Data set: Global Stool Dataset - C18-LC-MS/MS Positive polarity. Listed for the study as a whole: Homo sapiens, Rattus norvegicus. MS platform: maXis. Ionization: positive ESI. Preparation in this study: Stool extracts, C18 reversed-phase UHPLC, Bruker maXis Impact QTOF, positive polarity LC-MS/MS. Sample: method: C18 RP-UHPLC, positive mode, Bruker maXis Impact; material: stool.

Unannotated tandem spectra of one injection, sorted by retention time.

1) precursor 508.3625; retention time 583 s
peak_list = [(184.068, 100), (339.282, 73), (104.104, 52), (508.364, 49), (124.997, 29), (506.343, 19), (109.096, 12), (355.202, 10), (166.057, 9), (240.090, 8), (209.068, 7), (185.071, 7), (105.105, 7), (135.113, 7)]

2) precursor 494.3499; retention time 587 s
peak_list = [(184.070, 100), (494.353, 45), (104.105, 44), (181.024, 26), (124.995, 19), (337.190, 19), (319.193, 15), (240.095, 13), (325.269, 12), (339.285, 11), (155.008, 9), (195.138, 9), (313.266, 9), (337.221, 8)]

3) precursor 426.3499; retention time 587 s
peak_list = [(426.351, 100), (367.270, 16), (144.101, 11), (247.237, 8), (265.246, 8), (283.189, 8), (149.127, 7), (337.187, 7), (255.151, 7), (297.197, 7), (140.065, 6), (205.196, 6), (167.140, 6), (121.097, 6)]

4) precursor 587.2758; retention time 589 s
peak_list = [(299.132, 100), (301.144, 53), (180.098, 52), (317.204, 22), (464.213, 22), (385.980, 16), (122.058, 15), (181.098, 15), (300.134, 14), (297.118, 13), (491.281, 13), (275.153, 12), (109.100, 12), (309.281, 12)]

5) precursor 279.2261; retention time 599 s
peak_list = [(149.020, 100), (150.024, 14), (121.026, 12)]

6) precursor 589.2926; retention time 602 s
peak_list = [(299.132, 100), (180.098, 79), (464.204, 43), (300.135, 36), (303.165, 21), (301.143, 19), (309.189, 19), (133.079, 14), (297.118, 14), (304.160, 12), (389.252, 12), (269.133, 12), (420.288, 12), (144.075, 12)]

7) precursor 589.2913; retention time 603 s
peak_list = [(299.134, 100), (180.098, 54), (303.165, 29), (464.209, 23), (301.137, 19), (300.137, 18), (149.023, 14), (291.222, 14), (313.220, 14), (247.192, 12), (304.166, 12), (287.133, 11), (177.110, 11), (339.236, 11)]

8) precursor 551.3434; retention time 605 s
peak_list = [(551.349, 100), (149.076, 12), (399.192, 12), (411.746, 12), (303.101, 12), (106.076, 12), (303.177, 12), (173.096, 12), (339.209, 11), (311.983, 11), (352.171, 11), (549.383, 11), (144.065, 11), (276.117, 11)]

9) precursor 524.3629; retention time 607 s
peak_list = [(184.070, 100), (104.105, 29), (524.362, 22), (185.072, 10), (124.997, 7), (506.351, 6), (258.105, 5), (341.299, 4)]

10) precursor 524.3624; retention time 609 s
peak_list = [(184.070, 100), (104.104, 23), (524.362, 17), (124.998, 7), (185.072, 7), (341.297, 4), (506.350, 4)]

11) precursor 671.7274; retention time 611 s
peak_list = [(255.226, 100), (133.084, 45), (319.215, 44), (144.073, 28), (375.235, 23), (256.235, 21), (669.373, 20), (305.239, 20), (457.263, 19), (121.081, 19), (318.208, 18), (377.213, 17), (349.162, 17), (221.134, 16)]

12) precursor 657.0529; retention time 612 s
peak_list = [(255.225, 100), (133.080, 24), (144.076, 23), (657.044, 21), (177.104, 21), (256.233, 21), (175.142, 18), (655.038, 18), (378.216, 17), (305.244, 17), (257.237, 16), (391.170, 16), (225.875, 14), (287.144, 14)]

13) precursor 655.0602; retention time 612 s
peak_list = [(255.226, 100), (256.228, 40), (377.211, 17), (301.137, 16), (144.073, 15), (337.166, 14), (166.080, 12), (635.411, 11), (133.081, 11), (177.107, 11), (395.211, 10), (481.377, 10), (465.252, 10), (413.224, 10)]

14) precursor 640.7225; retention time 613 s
peak_list = [(255.227, 100), (256.230, 20), (133.081, 16), (341.205, 15), (177.108, 15), (305.239, 13), (319.225, 13), (188.097, 13), (144.076, 12), (218.088, 12), (166.083, 12), (346.265, 11), (289.146, 10), (339.210, 9)]

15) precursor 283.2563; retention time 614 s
peak_list = [(135.114, 100), (149.128, 88), (107.082, 58), (93.067, 55), (121.098, 53), (163.143, 51), (109.097, 46), (177.158, 34), (153.123, 30), (247.237, 28), (139.108, 25), (181.151, 23), (167.138, 23), (95.083, 22)]

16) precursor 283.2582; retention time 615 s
peak_list = [(121.098, 100), (107.083, 90), (135.113, 89), (149.128, 72), (109.098, 55), (163.144, 51), (95.083, 40), (139.108, 33), (177.159, 33), (93.067, 29), (97.062, 28), (91.052, 28), (247.237, 24), (125.093, 23)]

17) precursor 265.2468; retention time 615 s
peak_list = [(149.129, 100), (135.113, 91), (107.084, 74), (95.083, 72), (93.066, 66), (121.097, 64), (163.143, 59), (247.238, 58), (97.099, 54), (111.079, 45), (177.160, 45), (109.098, 41), (105.066, 31), (91.051, 28)]

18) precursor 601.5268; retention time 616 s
peak_list = [(283.258, 100), (265.247, 92), (247.237, 57), (149.129, 17), (284.260, 17), (266.250, 16), (153.124, 15), (135.114, 15), (163.144, 15), (139.108, 13), (167.139, 13), (181.154, 12), (177.159, 12), (248.240, 10)]

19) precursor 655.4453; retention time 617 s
peak_list = [(355.185, 100), (337.174, 84), (356.187, 23), (338.179, 18), (335.165, 10), (353.184, 10), (655.445, 9), (339.176, 7), (373.191, 7), (354.188, 5), (336.171, 5), (357.187, 5)]

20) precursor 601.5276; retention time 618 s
peak_list = [(283.258, 100), (265.247, 84), (247.237, 56), (149.129, 19), (163.144, 18), (153.124, 17), (284.261, 17), (266.250, 16), (135.114, 16), (139.109, 15), (167.139, 15), (181.155, 14), (177.160, 13), (195.170, 12)]

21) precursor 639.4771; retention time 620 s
peak_list = [(339.214, 100), (357.224, 99), (375.233, 39), (321.202, 35), (358.227, 31), (639.474, 25), (340.219, 22), (322.205, 21), (338.258, 19), (263.234, 17), (245.219, 11), (376.235, 10), (135.118, 10), (339.270, 9)]

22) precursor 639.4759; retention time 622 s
peak_list = [(338.263, 100), (263.231, 54), (357.223, 45), (339.216, 43), (245.221, 34), (264.234, 18), (339.264, 17), (109.098, 17), (375.231, 16), (639.468, 13), (358.228, 12), (123.113, 12), (161.128, 11), (321.202, 11)]

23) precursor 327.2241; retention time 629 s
peak_list = [(327.225, 100), (186.215, 11), (136.925, 9), (250.109, 9), (238.239, 9), (93.066, 9), (201.025, 9), (256.267, 9), (137.092, 8), (219.202, 8), (171.011, 8), (308.297, 8), (268.124, 8), (308.863, 8)]

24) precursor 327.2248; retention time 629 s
peak_list = [(327.223, 100), (186.218, 17), (121.098, 13), (210.142, 13), (215.087, 12), (285.171, 11), (142.064, 11), (182.944, 11), (197.066, 10), (282.106, 10), (149.028, 10), (300.085, 10), (213.998, 10), (150.090, 9)]

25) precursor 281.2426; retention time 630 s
peak_list = [(149.020, 100), (135.114, 25), (97.064, 17), (219.052, 16), (143.106, 15), (150.024, 15), (121.024, 12), (172.006, 12), (109.105, 12), (146.079, 11), (228.980, 11), (252.088, 11), (128.110, 11), (235.116, 10)]

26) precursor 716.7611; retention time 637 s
peak_list = [(307.257, 100), (308.263, 53), (481.249, 43), (133.081, 35), (177.111, 28), (363.243, 25), (221.136, 25), (166.087, 25), (341.227, 25), (306.288, 23), (144.069, 23), (109.096, 22), (683.433, 20), (615.390, 18)]

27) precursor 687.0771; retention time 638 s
peak_list = [(307.255, 100), (177.109, 55), (308.260, 36), (144.073, 31), (133.081, 29), (166.083, 22), (341.220, 20), (188.095, 20), (348.990, 20), (393.203, 19), (351.274, 18), (178.109, 17), (194.997, 16), (481.237, 16)]

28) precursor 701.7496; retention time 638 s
peak_list = [(307.255, 100), (177.107, 46), (308.258, 40), (166.087, 38), (121.096, 34), (133.081, 32), (144.071, 27), (281.244, 24), (314.186, 21), (282.242, 21), (669.441, 19), (375.178, 19), (277.201, 19), (199.093, 18)]

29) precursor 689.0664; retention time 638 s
peak_list = [(307.254, 100), (689.067, 78), (133.081, 56), (95.084, 43), (177.111, 41), (393.200, 38), (144.069, 37), (166.085, 36), (124.078, 29), (232.126, 29), (308.260, 28), (687.364, 28), (221.135, 24), (514.300, 23)]

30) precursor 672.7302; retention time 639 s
peak_list = [(307.252, 100), (308.253, 31), (133.082, 29), (144.071, 24), (166.084, 23), (177.106, 17), (287.130, 15), (349.173, 13), (151.141, 12), (155.096, 12), (121.095, 11), (165.161, 11), (437.224, 9), (221.136, 9)]

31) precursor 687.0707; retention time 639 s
peak_list = [(307.252, 100), (188.094, 56), (308.258, 52), (177.103, 37), (102.064, 33), (144.070, 30), (363.221, 29), (393.204, 28), (166.084, 28), (487.269, 26), (289.238, 26), (146.085, 26), (133.080, 25), (287.164, 24)]

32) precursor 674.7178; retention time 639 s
peak_list = [(307.253, 100), (674.712, 55), (144.072, 54), (308.255, 39), (133.081, 39), (437.217, 35), (263.237, 33), (166.084, 33), (124.077, 28), (109.095, 28), (672.673, 25), (177.106, 25), (397.201, 24), (163.141, 24)]

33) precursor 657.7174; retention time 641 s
peak_list = [(307.252, 100), (177.105, 64), (308.257, 37), (133.079, 36), (144.072, 35), (124.076, 27), (393.194, 20), (188.096, 20), (221.138, 19), (107.079, 18), (297.693, 17), (166.082, 17), (358.225, 16), (351.272, 16)]

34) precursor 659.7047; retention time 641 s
peak_list = [(307.249, 100), (133.080, 52), (659.707, 47), (177.108, 36), (166.080, 30), (107.082, 22), (658.036, 21), (329.193, 21), (221.131, 20), (373.212, 20), (95.085, 20), (334.240, 19), (289.237, 19), (351.281, 18)]

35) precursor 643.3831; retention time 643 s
peak_list = [(307.250, 100), (133.083, 54), (308.256, 48), (166.080, 41), (393.192, 39), (343.208, 34), (254.143, 29), (643.380, 28), (232.122, 27), (144.070, 27), (147.033, 27), (177.109, 26), (351.281, 26), (620.661, 26)]

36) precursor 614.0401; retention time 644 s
peak_list = [(307.258, 100), (166.085, 42), (308.260, 33), (437.232, 31), (177.111, 31), (133.083, 31), (102.066, 20), (327.222, 19), (188.100, 18), (287.149, 18), (349.179, 17), (263.239, 17), (221.134, 16), (351.275, 15)]

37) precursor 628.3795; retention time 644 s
peak_list = [(307.259, 100), (308.261, 41), (133.086, 26), (188.097, 25), (144.074, 24), (329.206, 23), (109.099, 22), (203.178, 21), (599.008, 19), (281.236, 19), (327.224, 19), (507.273, 19), (245.227, 18), (166.087, 18)]

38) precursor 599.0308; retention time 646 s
peak_list = [(307.259, 100), (133.083, 32), (301.137, 28), (177.108, 28), (308.261, 27), (393.196, 23), (144.077, 21), (137.131, 20), (95.085, 18), (210.112, 16), (109.098, 16), (349.182, 16), (309.262, 15), (321.236, 15)]

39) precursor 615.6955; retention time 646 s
peak_list = [(307.257, 100), (133.083, 39), (308.259, 27), (177.110, 26), (144.074, 25), (189.043, 22), (109.099, 18), (612.364, 18), (319.210, 17), (525.265, 17), (393.204, 16), (309.234, 16), (321.228, 16), (437.235, 16)]

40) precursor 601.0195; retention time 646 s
peak_list = [(307.257, 100), (133.084, 69), (177.109, 57), (166.089, 45), (321.235, 44), (301.138, 40), (232.132, 36), (221.137, 35), (393.211, 33), (463.229, 28), (121.100, 27), (149.125, 26), (351.270, 26), (322.233, 25)]

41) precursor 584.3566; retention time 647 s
peak_list = [(307.256, 100), (133.083, 61), (144.076, 54), (166.089, 42), (102.066, 39), (177.112, 30), (437.227, 26), (393.204, 25), (308.262, 24), (305.154, 20), (149.129, 19), (481.250, 19), (289.242, 19), (95.085, 18)]

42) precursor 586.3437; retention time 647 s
peak_list = [(586.340, 100), (307.257, 85), (308.261, 46), (393.206, 42), (123.117, 41), (133.087, 40), (149.131, 40), (309.249, 35), (481.252, 34), (166.078, 33), (232.125, 32), (144.077, 32), (301.133, 32), (102.067, 31)]

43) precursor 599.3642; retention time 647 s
peak_list = [(307.261, 100), (301.137, 98), (321.230, 75), (123.119, 65), (133.085, 55), (121.098, 51), (570.307, 50), (322.244, 48), (283.227, 46), (109.100, 43), (269.245, 42), (95.082, 42), (437.232, 42), (287.155, 39)]

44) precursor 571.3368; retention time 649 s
peak_list = [(307.260, 100), (133.087, 36), (109.101, 27), (166.086, 24), (95.086, 23), (308.269, 23), (284.175, 22), (319.204, 21), (263.231, 20), (163.145, 20), (149.130, 19), (177.115, 19), (135.116, 19), (301.141, 19)]

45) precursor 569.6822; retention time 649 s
peak_list = [(307.259, 100), (133.083, 78), (124.079, 76), (308.264, 57), (182.058, 52), (177.114, 43), (334.183, 43), (155.099, 43), (263.237, 40), (218.098, 39), (351.282, 38), (193.934, 38), (137.047, 38), (393.224, 36)]

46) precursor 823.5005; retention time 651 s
peak_list = [(823.502, 100), (307.258, 93), (166.090, 32), (177.109, 23), (219.174, 19), (91.056, 18), (149.128, 16), (144.077, 15), (133.078, 13), (233.141, 12), (393.201, 12), (341.234, 12), (308.261, 12), (157.088, 11)]

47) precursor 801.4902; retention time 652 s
peak_list = [(801.483, 100), (307.260, 89), (144.076, 23), (133.086, 22), (351.280, 16), (309.266, 12), (203.043, 11), (395.290, 10), (306.187, 9), (188.108, 9), (538.526, 9), (95.083, 9), (319.220, 9), (155.106, 9)]

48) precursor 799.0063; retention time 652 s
peak_list = [(307.258, 100), (308.260, 39), (133.083, 26), (177.110, 16), (289.248, 14), (144.078, 12), (166.090, 11), (95.083, 11), (134.092, 10), (517.296, 9), (394.228, 9), (179.125, 9), (271.242, 9), (284.267, 9)]

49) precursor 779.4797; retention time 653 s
peak_list = [(779.470, 100), (307.258, 54), (308.263, 26), (133.084, 19), (144.072, 9), (210.121, 8), (309.271, 8), (776.959, 8), (297.200, 8), (437.233, 8), (292.177, 8), (485.312, 7), (199.086, 7), (283.258, 7)]

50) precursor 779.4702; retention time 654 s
peak_list = [(779.470, 100), (307.260, 53), (308.261, 21), (177.112, 14), (283.259, 12), (166.089, 11), (109.100, 9), (133.078, 8), (135.116, 8), (289.237, 8), (305.245, 7), (288.053, 7), (287.160, 6), (163.151, 6)]

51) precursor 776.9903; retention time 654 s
peak_list = [(307.258, 100), (308.261, 44), (177.109, 40), (133.085, 33), (283.256, 26), (188.100, 25), (351.276, 23), (519.297, 22), (357.266, 21), (289.253, 17), (161.130, 17), (102.061, 17), (144.077, 16), (166.092, 15)]

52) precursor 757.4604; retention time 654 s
peak_list = [(757.461, 100), (307.258, 57), (308.262, 20), (133.083, 17), (283.258, 13), (188.101, 12), (166.085, 10), (177.107, 10), (221.136, 10), (754.963, 9), (109.096, 8), (309.264, 7), (481.264, 7), (517.303, 6)]

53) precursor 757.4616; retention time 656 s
peak_list = [(757.458, 100), (307.257, 57), (755.449, 19), (309.268, 15), (308.264, 14), (351.288, 14), (210.105, 14), (177.111, 13), (178.030, 12), (243.118, 12), (485.337, 11), (293.197, 11), (87.053, 10), (298.699, 10)]

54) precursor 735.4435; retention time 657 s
peak_list = [(735.442, 100), (307.258, 37), (283.262, 23), (133.081, 17), (177.108, 16), (144.075, 12), (308.263, 12), (133.103, 11), (221.136, 10), (727.784, 9), (115.073, 9), (377.207, 8), (290.256, 8), (261.144, 8)]

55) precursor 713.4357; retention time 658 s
peak_list = [(713.426, 100), (307.258, 39), (283.256, 39), (711.405, 24), (144.079, 13), (133.087, 13), (711.450, 12), (437.220, 11), (309.234, 11), (377.258, 11), (284.260, 11), (166.095, 11), (401.252, 10), (102.070, 9)]

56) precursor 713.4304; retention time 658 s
peak_list = [(713.424, 100), (307.259, 91), (283.260, 75), (308.262, 33), (221.125, 33), (710.422, 31), (134.091, 24), (135.113, 20), (144.076, 18), (284.255, 18), (695.855, 17), (393.206, 16), (124.072, 16), (177.112, 15)]

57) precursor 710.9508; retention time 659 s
peak_list = [(307.256, 100), (283.259, 81), (133.082, 55), (188.104, 40), (308.263, 29), (102.063, 29), (166.089, 25), (137.135, 23), (321.186, 22), (409.299, 19), (328.232, 17), (199.128, 16), (305.161, 16), (223.126, 15)]

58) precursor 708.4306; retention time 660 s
peak_list = [(283.259, 100), (144.074, 24), (307.253, 24), (284.259, 23), (177.108, 22), (419.213, 13), (205.164, 12), (380.248, 11), (669.419, 11), (193.107, 11), (376.185, 11), (221.122, 10), (178.111, 9), (188.100, 9)]

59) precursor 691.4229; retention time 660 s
peak_list = [(283.258, 100), (691.415, 40), (133.086, 35), (307.256, 26), (284.262, 25), (309.258, 15), (177.111, 13), (124.082, 11), (188.099, 11), (221.140, 11), (378.222, 10), (648.354, 10), (363.286, 10), (337.201, 10)]

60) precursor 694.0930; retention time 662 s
peak_list = [(283.259, 100), (133.080, 19), (284.263, 18), (144.076, 17), (691.418, 14), (166.091, 12), (177.106, 12), (692.437, 10), (691.922, 9), (692.386, 8), (301.129, 8), (307.209, 8), (188.101, 8), (260.168, 8)]

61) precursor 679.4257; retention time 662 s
peak_list = [(283.259, 100), (284.261, 26), (144.076, 23), (177.112, 17), (281.245, 13), (188.101, 13), (209.152, 13), (210.115, 12), (133.084, 12), (221.127, 11), (285.132, 10), (414.269, 10), (508.491, 10), (677.504, 10)]

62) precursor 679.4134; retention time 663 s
peak_list = [(283.256, 100), (284.255, 26), (378.234, 18), (133.082, 17), (177.108, 17), (188.103, 15), (307.254, 13), (219.109, 12), (325.193, 12), (350.244, 12), (254.134, 11), (396.242, 10), (299.219, 9), (285.263, 9)]

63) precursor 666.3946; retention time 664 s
peak_list = [(283.255, 100), (284.262, 60), (307.249, 42), (166.088, 28), (421.226, 27), (133.082, 25), (333.183, 23), (338.265, 18), (339.280, 17), (343.207, 16), (283.172, 16), (351.292, 15), (144.072, 15), (377.212, 14)]

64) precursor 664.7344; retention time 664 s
peak_list = [(283.257, 100), (284.262, 24), (133.083, 20), (337.270, 17), (166.089, 16), (221.134, 15), (377.207, 11), (421.222, 10), (144.072, 10), (333.186, 9), (307.257, 9), (155.005, 8), (232.127, 8), (339.278, 8)]

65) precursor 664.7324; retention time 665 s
peak_list = [(283.254, 100), (284.258, 33), (134.091, 13), (285.270, 13), (166.087, 12), (338.259, 12), (177.108, 11), (378.200, 11), (144.074, 11), (363.241, 11), (199.083, 11), (89.055, 10), (133.081, 10), (239.229, 10)]

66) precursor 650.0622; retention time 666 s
peak_list = [(283.255, 100), (284.260, 21), (647.383, 19), (102.066, 18), (166.086, 16), (133.084, 15), (144.073, 14), (421.239, 11), (177.107, 10), (333.181, 9), (182.015, 8), (285.254, 8), (613.329, 8), (614.336, 7)]

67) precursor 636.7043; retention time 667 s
peak_list = [(283.257, 100), (284.259, 31), (636.703, 25), (340.274, 15), (232.124, 11), (377.202, 11), (133.082, 10), (289.155, 9), (421.241, 9), (242.014, 9), (182.056, 9), (283.163, 8), (457.255, 8), (396.232, 8)]

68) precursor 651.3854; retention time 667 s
peak_list = [(283.256, 100), (649.457, 29), (166.088, 28), (133.083, 22), (144.071, 17), (155.004, 17), (188.100, 17), (284.259, 15), (135.109, 13), (321.239, 13), (446.293, 12), (207.059, 12), (343.230, 12), (469.306, 12)]

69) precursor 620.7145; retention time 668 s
peak_list = [(283.257, 100), (539.997, 51), (477.978, 22), (284.258, 19), (540.996, 19), (475.984, 16), (133.083, 14), (558.008, 13), (455.986, 13), (415.971, 12), (144.076, 11), (177.110, 11), (413.969, 11), (289.935, 10)]

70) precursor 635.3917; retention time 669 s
peak_list = [(283.257, 100), (284.265, 29), (144.070, 26), (166.088, 23), (133.087, 21), (633.434, 20), (335.250, 16), (633.467, 15), (333.183, 14), (188.099, 14), (117.090, 14), (321.231, 12), (141.004, 12), (377.210, 12)]

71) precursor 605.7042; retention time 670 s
peak_list = [(283.258, 100), (133.083, 25), (144.071, 21), (284.264, 20), (378.227, 16), (377.204, 13), (333.171, 11), (427.291, 9), (199.085, 9), (427.248, 8), (221.135, 8), (147.030, 8), (289.147, 8), (285.269, 8)]

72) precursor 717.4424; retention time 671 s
peak_list = [(309.273, 100), (310.278, 27), (144.073, 25), (133.084, 15), (188.102, 13), (353.304, 12), (437.226, 12), (254.140, 10), (221.133, 9), (177.108, 8), (166.083, 8), (393.211, 8), (311.280, 7), (95.086, 7)]

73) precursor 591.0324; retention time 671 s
peak_list = [(283.257, 100), (284.259, 25), (421.229, 17), (177.111, 10), (377.206, 10), (443.248, 9), (133.083, 9), (529.346, 9), (283.130, 8), (277.210, 7), (319.145, 7), (239.243, 7), (589.380, 7), (327.195, 7)]

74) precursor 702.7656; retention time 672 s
peak_list = [(309.272, 100), (133.083, 33), (310.276, 27), (177.108, 21), (393.205, 16), (188.099, 14), (144.076, 14), (166.090, 13), (419.220, 9), (353.300, 8), (349.173, 8), (210.111, 7), (287.134, 7), (390.295, 7)]

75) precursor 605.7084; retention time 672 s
peak_list = [(283.259, 100), (284.267, 55), (133.085, 34), (166.090, 27), (299.140, 26), (165.086, 21), (547.229, 20), (177.108, 18), (327.225, 18), (321.225, 16), (335.185, 16), (131.067, 15), (285.172, 15), (293.201, 14)]

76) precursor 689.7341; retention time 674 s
peak_list = [(309.271, 100), (689.732, 65), (177.107, 34), (310.274, 29), (133.083, 21), (166.086, 20), (144.072, 14), (305.145, 13), (254.127, 13), (311.274, 12), (178.111, 10), (188.095, 9), (393.198, 9), (210.110, 9)]

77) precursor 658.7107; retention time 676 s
peak_list = [(309.259, 100), (133.077, 33), (310.262, 20), (166.079, 15), (177.100, 13), (144.067, 12), (232.111, 8), (221.123, 8), (353.285, 8), (265.236, 8), (188.091, 8), (393.184, 8), (204.060, 8), (349.158, 7)]

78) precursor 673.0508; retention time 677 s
peak_list = [(309.259, 100), (144.068, 30), (310.263, 27), (177.099, 24), (133.077, 23), (221.126, 17), (155.089, 15), (335.230, 12), (311.268, 11), (393.197, 11), (353.289, 10), (149.121, 10), (188.092, 9), (210.108, 9)]

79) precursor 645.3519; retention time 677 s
peak_list = [(309.259, 100), (645.347, 48), (310.261, 31), (335.234, 23), (133.076, 20), (177.100, 16), (144.068, 14), (166.081, 14), (393.182, 14), (437.201, 10), (336.238, 9), (643.335, 7), (210.105, 7), (349.160, 7)]

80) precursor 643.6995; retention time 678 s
peak_list = [(309.259, 100), (310.262, 23), (133.077, 20), (177.101, 13), (144.068, 11), (335.233, 10), (393.184, 8), (437.208, 8), (166.079, 7), (188.089, 7), (102.060, 6), (311.264, 5), (349.164, 5), (481.229, 5)]

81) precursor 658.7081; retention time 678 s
peak_list = [(309.260, 100), (310.264, 30), (188.092, 28), (133.076, 25), (144.067, 17), (393.186, 16), (166.079, 14), (232.115, 12), (349.163, 11), (121.096, 9), (177.099, 8), (136.113, 7), (109.095, 7), (437.211, 7)]

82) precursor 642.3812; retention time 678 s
peak_list = [(309.259, 100), (310.262, 32), (133.077, 20), (144.069, 18), (188.094, 15), (177.100, 12), (393.178, 10), (221.124, 9), (437.208, 9), (349.159, 8), (305.141, 8), (327.209, 8), (254.121, 7), (166.079, 6)]

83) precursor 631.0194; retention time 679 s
peak_list = [(309.262, 100), (631.016, 72), (133.077, 23), (310.267, 19), (393.191, 17), (144.070, 15), (177.101, 12), (349.163, 12), (437.215, 11), (188.092, 11), (124.076, 8), (629.004, 8), (265.236, 8), (353.285, 7)]

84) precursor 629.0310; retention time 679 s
peak_list = [(309.263, 100), (310.264, 25), (144.068, 18), (133.078, 18), (166.080, 13), (177.103, 11), (437.212, 7), (353.292, 7), (349.165, 7), (265.243, 7), (301.116, 6), (305.137, 6), (393.189, 6), (135.108, 5)]

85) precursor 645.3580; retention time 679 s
peak_list = [(309.262, 100), (645.366, 48), (310.268, 45), (335.236, 37), (133.077, 32), (210.107, 24), (144.071, 23), (437.216, 17), (177.103, 16), (331.209, 14), (123.114, 13), (643.351, 13), (333.175, 13), (393.191, 11)]

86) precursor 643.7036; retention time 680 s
peak_list = [(309.262, 100), (310.266, 36), (177.102, 19), (331.206, 19), (133.079, 19), (144.069, 17), (166.080, 13), (265.237, 11), (188.093, 10), (335.237, 10), (349.168, 10), (437.212, 9), (261.108, 9), (254.131, 9)]

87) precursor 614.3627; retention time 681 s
peak_list = [(309.266, 100), (133.080, 17), (310.269, 14), (393.193, 13), (177.103, 9), (305.141, 8), (166.084, 7), (109.096, 6), (144.071, 5), (437.220, 5), (221.129, 5), (311.277, 5), (301.128, 5), (265.240, 5)]

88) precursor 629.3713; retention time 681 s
peak_list = [(309.263, 100), (133.079, 24), (310.272, 23), (393.196, 20), (349.166, 16), (177.103, 15), (144.070, 12), (188.099, 9), (95.080, 9), (437.213, 8), (301.132, 8), (265.231, 8), (559.326, 7), (435.197, 7)]

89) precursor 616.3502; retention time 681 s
peak_list = [(309.264, 100), (616.348, 44), (310.268, 25), (177.103, 18), (133.079, 14), (349.171, 12), (144.069, 11), (335.238, 11), (102.065, 9), (393.189, 9), (166.082, 9), (437.224, 8), (353.292, 8), (188.098, 7)]

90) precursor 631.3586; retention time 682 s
peak_list = [(309.267, 100), (310.268, 62), (631.360, 37), (144.072, 20), (301.129, 17), (177.103, 16), (394.201, 16), (444.233, 14), (628.697, 13), (504.263, 13), (305.225, 13), (178.107, 12), (393.188, 12), (595.309, 12)]

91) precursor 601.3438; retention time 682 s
peak_list = [(309.268, 100), (601.343, 50), (310.270, 27), (133.082, 13), (144.072, 12), (166.081, 10), (177.106, 10), (393.198, 9), (121.096, 8), (394.204, 7), (124.076, 7), (123.114, 6), (161.131, 5), (305.149, 5)]
